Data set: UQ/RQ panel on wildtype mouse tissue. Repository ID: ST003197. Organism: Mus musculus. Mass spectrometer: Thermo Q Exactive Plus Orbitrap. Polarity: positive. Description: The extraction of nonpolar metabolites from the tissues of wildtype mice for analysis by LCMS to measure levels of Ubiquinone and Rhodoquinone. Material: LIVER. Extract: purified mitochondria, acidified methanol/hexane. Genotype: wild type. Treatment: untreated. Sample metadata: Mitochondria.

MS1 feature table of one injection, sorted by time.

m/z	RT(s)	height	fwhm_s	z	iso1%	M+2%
964.663	315	6.4e4	7	1	64	-
788.501	315	4.2e4	25	-	-	-
812.709	315	3.7e4	7	1	69	-
729.533	315	3.7e4	8	-	-	-
731.503	315	3.5e4	8	-	-	-
646.623	315	2.2e4	10	-	-	-
634.454	316	7.2e4	277	-	-	-
730.539	316	4.0e4	6	-	-	-
716.552	316	3.3e4	69	-	-	-
732.534	316	3.3e4	5	-	-	-
880.780	316	2.9e4	9	-	-	-
950.688	316	2.7e4	7	-	-	-
713.647	316	2.7e4	12	-	-	-
769.550	316	2.6e4	57	-	-	-
787.469	316	2.1e4	7	-	-	-
666.463	316	2.0e4	39	-	-	-
900.776	316	2.0e4	18	-	-	-
655.603	317	4.3e4	7	1	53	14
975.710	317	3.9e4	6	-	-	-
678.679	317	3.6e4	12	1	35	-
702.658	317	2.2e4	5	1	64	-
696.654	317	2.1e4	18	-	-	-
755.672	317	2.0e4	7	-	-	-
771.546	317	1.9e4	8	-	-	-
786.682	317	1.8e4	4	-	-	-
770.561	317	3.6e4	59	-	-	-
840.706	317	2.3e4	8	-	-	-
789.490	317	2.0e4	5	-	-	-
981.803	317	1.8e4	6	-	-	-
886.743	318	4.8e4	6	-	-	-
632.554	318	3.6e4	4	-	-	-
750.519	318	3.6e4	98	-	-	-
621.441	318	3.3e4	12	-	-	-
954.770	318	2.7e4	13	-	-	-
951.685	318	2.4e4	17	-	-	-
967.711	318	2.3e4	8	-	-	-
806.740	318	2.3e4	14	1	47	-
848.789	318	2.2e4	17	-	-	-
740.525	318	2.1e4	11	-	-	-
778.733	318	2.0e4	14	-	-	-
696.662	318	1.9e4	7	-	-	-
703.411	318	3.2e4	11	-	-	-
899.735	318	2.4e4	7	-	-	-
853.750	318	2.4e4	7	-	-	-
782.569	318	2.1e4	30	-	-	-
936.730	319	6.5e4	26	-	-	-
666.696	319	5.5e4	12	1	43	-
773.429	319	3.4e4	12	-	-	-
688.517	319	3.3e4	14	-	-	-
611.621	319	2.9e4	6	-	-	-
872.753	319	2.7e4	17	-	-	-
759.565	319	2.5e4	12	-	-	-
726.451	319	2.3e4	12	-	-	-
720.692	319	2.1e4	4	1	52	-
681.672	319	2.0e4	10	1	70	-
705.132	320	8.3e4	5	1	66	62
680.658	320	3.4e4	14	-	-	-
876.822	320	2.1e4	5	-	-	-
861.738	320	2.0e4	3	-	-	-
923.755	320	4.5e4	4	1	81	-
618.491	321	4.0e4	3	-	-	-
738.622	321	3.5e4	5	-	-	-
858.703	321	2.1e4	9	1	70	-
605.608	321	1.8e4	4	-	-	-
916.806	321	5.8e4	7	-	-	-
881.758	321	3.4e4	7	1	68	-
730.564	321	3.3e4	27	-	-	-
661.495	321	2.3e4	17	-	-	-
815.684	321	1.9e4	11	-	-	-
865.673	322	7.0e4	12	-	-	-
930.776	322	6.2e4	24	1	64	-
907.661	322	4.7e4	7	1	59	-
600.471	322	4.1e4	309	-	-	-
933.696	322	3.2e4	11	-	-	-
956.785	322	2.1e4	14	-	-	-
914.789	323	8.1e4	6	-	-	-
866.698	323	5.9e4	9	-	-	-
843.712	323	5.6e4	10	1	61	-
940.809	323	4.6e4	2	-	-	-
860.740	323	4.3e4	14	1	51	-
676.663	323	3.9e4	6	1	51	-
915.775	323	3.6e4	5	-	-	-
635.467	323	3.0e4	23	-	-	-
710.516	323	2.9e4	6	-	-	-
642.512	323	2.9e4	33	-	-	-
822.735	323	2.9e4	4	1	62	-
840.689	323	2.7e4	4	-	-	-
874.786	323	2.6e4	4	-	-	-
836.741	323	2.6e4	23	-	-	-
889.770	323	2.5e4	8	-	-	-
656.515	323	2.2e4	10	-	-	-
726.465	323	2.0e4	7	-	-	-
641.480	323	1.9e4	9	-	-	-
913.766	323	6.2e4	6	-	-	-
855.754	323	6.0e4	7	1	66	-
905.774	323	5.8e4	6	1	85	-
864.778	323	4.8e4	15	-	-	-
658.631	323	4.0e4	4	-	-	-
829.734	323	3.3e4	9	-	-	-
839.668	323	3.0e4	5	-	-	-
726.596	323	2.4e4	4	-	-	-
748.552	323	2.2e4	40	1	72	-
937.728	324	5.9e4	36	-	-	-
932.798	324	5.1e4	6	-	-	-
672.523	324	3.5e4	57	-	-	-
850.785	324	2.3e4	18	-	-	-
878.746	325	5.9e4	6	-	-	-
668.623	325	2.8e4	24	1	55	-
810.556	325	2.4e4	10	-	-	-
723.496	325	2.3e4	17	1	33	-
754.566	325	3.0e4	3	-	-	-
604.615	325	2.3e4	9	-	-	-
759.576	325	2.0e4	4	-	-	-
790.547	325	1.9e4	3	-	-	-
753.563	326	3.7e4	8	-	-	-
744.546	326	5.6e4	13	1	65	61
743.539	326	5.4e4	9	-	-	-
742.539	326	3.5e4	7	-	-	-
785.577	326	2.7e4	15	-	-	-
732.558	326	2.3e4	17	-	-	-
762.526	326	2.2e4	10	1	69	-
704.518	326	2.1e4	192	-	-	-
784.578	327	2.4e4	14	-	-	-
783.564	327	2.2e4	12	-	-	-
688.605	327	2.2e4	4	1	56	-
977.724	328	5.8e4	10	1	61	21
866.719	328	4.1e4	4	-	-	-
907.657	328	3.1e4	11	-	-	-
611.619	328	2.5e4	18	-	-	-
682.481	328	2.4e4	14	-	-	-
774.579	328	1.9e4	10	-	-	-
655.495	328	3.6e4	14	-	-	-
773.433	328	2.9e4	62	-	-	-
790.532	328	2.7e4	10	-	-	-
726.453	328	2.5e4	23	-	-	-
703.401	328	2.1e4	7	-	-	-
775.564	328	2.1e4	6	-	-	-
696.666	328	1.8e4	6	-	-	-
943.708	329	4.6e4	11	-	-	-
981.650	329	3.2e4	5	-	-	-
992.696	329	2.3e4	4	-	-	-
889.778	329	1.9e4	6	-	-	-
898.713	329	6.6e4	5	-	-	-
656.504	329	2.5e4	10	-	-	-
948.774	329	2.4e4	7	-	-	-
767.525	329	2.1e4	10	-	-	-
688.506	330	2.8e4	7	-	-	-
974.796	330	2.5e4	3	-	-	-
932.798	330	2.1e4	7	-	-	-
885.701	331	3.1e4	3	-	-	-
768.549	331	4.6e4	62	-	-	-
993.698	331	3.0e4	4	-	-	-
910.694	332	5.3e4	19	-	-	-
869.588	332	4.3e4	4	-	-	-
927.736	332	3.1e4	6	-	-	-
678.682	332	2.3e4	9	1	48	-
853.739	332	2.0e4	12	-	-	-
659.511	333	1.8e4	76	-	-	-
870.568	333	2.5e4	2	-	-	-
762.552	333	1.8e4	6	-	-	-
883.679	334	4.1e4	4	-	-	-
841.691	334	4.0e4	18	-	-	-
840.693	334	3.4e4	6	-	-	-
864.533	334	3.1e4	4	-	-	-
717.431	334	2.7e4	4	1	73	-
931.662	334	2.3e4	12	-	-	-
669.420	334	2.2e4	72	-	-	-
793.581	334	2.1e4	8	-	-	-
824.089	334	2.0e4	3	2	92	-
745.564	335	1.8e4	34	-	-	-
873.688	336	4.6e4	4	-	-	-
815.665	336	2.0e4	6	-	-	-
928.744	336	1.8e4	2	-	-	-
975.739	336	7.9e4	12	1	69	-
996.803	336	7.8e4	8	1	69	33
842.713	337	4.3e4	12	1	70	-
991.713	337	7.6e4	7	1	62	32
764.522	337	6.2e4	92	-	-	-
622.652	337	5.0e4	5	-	-	-
682.488	337	2.5e4	17	-	-	-
860.735	337	2.5e4	7	-	-	-
615.586	338	7.1e4	39	-	-	-
891.665	338	3.4e4	7	-	-	-
834.725	338	3.1e4	6	-	-	-
839.664	338	1.9e4	3	-	-	-
762.533	338	1.8e4	2	-	-	-
927.694	339	4.8e4	6	-	-	-
938.757	339	4.5e4	6	-	-	-
907.778	339	4.1e4	5	-	-	-
953.711	339	3.4e4	5	-	-	-
865.673	339	2.5e4	12	-	-	-
889.647	339	2.2e4	5	-	-	-
932.782	339	6.0e4	6	-	-	-
632.503	339	5.2e4	6	1	46	-
744.563	339	3.3e4	54	-	-	-
810.557	339	2.4e4	6	-	-	-
791.543	339	2.1e4	56	-	-	-
880.769	339	2.1e4	5	-	-	-
909.689	340	7.1e4	16	-	-	-
906.762	340	7.0e4	5	-	-	-
